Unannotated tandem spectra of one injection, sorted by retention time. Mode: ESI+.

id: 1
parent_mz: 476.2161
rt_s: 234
# Product m/z,RA (%)
415.879,20
416.872,5
443.873,6
445.876,100
446.906,33
447.965,4
459.082,4

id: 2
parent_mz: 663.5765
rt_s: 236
# Product m/z,RA (%)
217.928,4
302.022,4
309.084,5
335.937,4
337.879,6
338.991,3
377.834,7
383.835,5
418.709,4
429.928,4
451.915,4
495.132,58
496.054,22
512.929,4
514.772,3
551.192,100
551.835,8
552.208,42
557.980,4
599.031,3
604.234,5
607.307,83
608.287,30
608.548,3
609.346,3
613.460,5
615.127,7
616.021,3
616.424,3
618.770,4
626.129,5
628.022,3
634.831,6
642.969,5
644.192,4
645.067,6

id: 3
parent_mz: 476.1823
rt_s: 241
# Product m/z,RA (%)
198.928,6
218.964,11
249.990,5
268.991,10
286.834,6
291.928,6
313.863,9
337.928,6
341.772,17
388.436,13
397.803,7
398.866,5
403.243,12
408.679,4
410.959,6
415.053,8
415.900,24
417.830,16
419.834,7
428.053,8
430.967,5
433.960,9
441.742,5
443.022,5
443.791,18
445.879,100
446.437,7
446.781,15
447.041,26
450.741,7
451.990,6
455.960,5
457.804,9
458.985,21
460.171,18
473.991,11

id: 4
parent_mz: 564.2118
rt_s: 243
# Product m/z,RA (%)
176.890,7
250.147,4
264.981,6
306.997,5
308.990,5
366.835,5
389.023,7
398.276,6
411.866,4
415.874,7
421.459,7
425.678,6
433.780,12
434.802,9
436.726,5
450.898,5
461.897,9
463.241,4
464.897,5
486.921,7
499.939,6
510.990,5
515.022,6
529.053,6
530.966,5
531.919,12
533.009,8
535.049,14
535.369,6
536.183,4
544.080,11
545.308,5
545.980,9
547.174,100
548.208,34
558.024,5

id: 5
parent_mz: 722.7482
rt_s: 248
# Product m/z,RA (%)
396.142,5
414.167,33
415.103,9
576.313,100
577.267,31
578.271,5

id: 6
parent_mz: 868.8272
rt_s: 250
# Product m/z,RA (%)
396.209,3
411.084,4
414.134,15
415.193,8
471.898,8
472.460,4
561.242,5
564.987,4
576.231,8
581.115,7
586.072,6
617.053,4
619.298,4
624.303,3
670.397,5
686.834,4
700.026,6
720.330,9
722.428,100
723.364,42
724.394,5
728.932,4
755.055,3
794.991,4
804.103,5
806.335,3
810.367,7
812.967,6
820.741,4
821.585,4
824.491,6
831.901,4
833.804,4
838.942,5
848.122,3
866.579,19

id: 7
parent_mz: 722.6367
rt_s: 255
# Product m/z,RA (%)
276.054,4
335.959,4
341.990,4
380.022,7
396.056,4
397.276,5
412.128,12
414.139,21
444.021,4
463.804,5
503.772,5
539.491,7
556.309,5
574.266,28
575.242,13
576.299,100
577.261,34
577.507,5
619.116,4
634.425,10
652.898,6
656.522,7
657.232,7
673.610,4
673.964,12
675.173,6
676.867,7
682.742,5
683.303,5
683.534,6
690.377,4
690.928,5
703.537,9
704.359,19
705.308,4
720.406,57

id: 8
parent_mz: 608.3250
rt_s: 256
# Product m/z,RA (%)
207.115,33
283.834,26
336.959,29
337.959,26
351.772,26
356.053,31
357.984,48
368.053,28
378.959,52
416.959,41
447.991,25
450.742,29
455.487,29
468.027,28
472.153,100
473.772,27
487.803,33
491.584,31
508.398,28
527.792,30
544.085,73
548.066,43
551.234,76
561.853,41
562.164,33
568.900,26
569.835,29
574.293,33
579.651,53
588.340,58
590.054,67
590.969,46
591.244,63
596.085,37
599.242,52
601.398,25

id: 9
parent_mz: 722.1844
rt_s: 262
# Product m/z,RA (%)
412.141,21
413.155,6
414.148,9
558.291,5
574.311,55
575.246,23
575.441,5
576.297,34
577.296,8
704.414,100
705.410,44
706.333,4
720.370,63

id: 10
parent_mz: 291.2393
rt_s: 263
# Product m/z,RA (%)
113.005,74
136.866,46
151.924,7
166.928,68
184.897,23
188.928,31
196.990,29
203.823,4
207.079,12
256.861,8
257.989,11
260.866,11
261.047,13
264.174,7
271.928,22
272.891,100
281.967,38

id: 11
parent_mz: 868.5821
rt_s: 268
# Product m/z,RA (%)
414.116,6
443.989,54
445.004,26
445.982,6
704.404,3
722.394,20
723.423,6
850.541,100
851.486,52
852.503,10
866.508,7

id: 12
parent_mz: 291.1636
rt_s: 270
# Product m/z,RA (%)
105.115,11
113.958,12
149.053,45
152.897,34
160.834,34
210.897,48
213.029,66
213.975,80
224.927,23
229.925,9
233.926,25
236.022,100
253.052,33
255.084,49
263.135,4
271.741,70
273.771,30

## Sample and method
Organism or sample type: Fungi
Instrument: amaZon X
Preparation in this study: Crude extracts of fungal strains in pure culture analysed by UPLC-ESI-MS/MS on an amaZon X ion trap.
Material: crude extract of pure fungal culture
Setting: root endosphere isolate
Method: UPLC-ESI-MS/MS, amaZon X
Project: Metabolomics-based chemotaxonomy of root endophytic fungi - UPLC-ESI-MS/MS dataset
